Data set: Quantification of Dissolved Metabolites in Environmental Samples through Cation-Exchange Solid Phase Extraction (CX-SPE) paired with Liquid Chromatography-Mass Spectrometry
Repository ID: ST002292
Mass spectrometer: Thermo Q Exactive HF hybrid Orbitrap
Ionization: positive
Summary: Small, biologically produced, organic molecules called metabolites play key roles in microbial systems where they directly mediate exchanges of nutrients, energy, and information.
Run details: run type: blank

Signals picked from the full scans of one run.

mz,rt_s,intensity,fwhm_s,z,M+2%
125.082,631,5.3e5,7,-,-
152.118,631,4.9e5,4,-,-
131.082,631,4.7e5,4,-,-
89.071,631,4.6e5,4,-,-
126.066,631,4.5e5,4,-,-
163.098,631,4.5e5,3,-,-
128.082,631,4.4e5,3,-,-
145.097,631,4.4e5,3,-,-
125.108,631,4.3e5,4,-,-
125.071,631,4.2e5,4,-,-
167.093,631,3.9e5,3,-,-
141.102,631,3.5e5,3,-,-
170.129,631,3.5e5,4,-,-
70.066,631,3.4e5,4,-,-
114.067,631,3.3e5,3,-,-
166.098,631,3.2e5,4,-,-
149.082,631,3.2e5,3,-,-
143.118,631,3.1e5,4,-,-
84.056,631,3.1e5,4,-,-
100.051,631,3.1e5,4,-,-
139.087,631,3.0e5,4,-,-
178.109,631,3.0e5,5,-,-
71.061,631,2.9e5,4,-,-
195.124,631,2.8e5,4,-,-
156.077,631,2.8e5,10,-,-
190.109,631,2.8e5,4,-,-
182.129,631,2.7e5,5,-,-
123.092,631,2.6e5,4,-,-
152.082,631,2.6e5,3,-,-
148.087,631,2.5e5,4,-,-
139.123,631,2.4e5,4,-,-
146.092,631,2.4e5,4,-,-
141.114,631,2.2e5,4,-,-
175.098,631,2.2e5,4,-,-
143.082,631,2.0e5,4,-,-
138.066,631,2.0e5,5,-,-
207.124,631,1.8e5,3,-,-
153.077,631,1.8e5,4,-,-
96.056,631,1.8e5,4,-,-
144.077,631,1.8e5,4,-,-
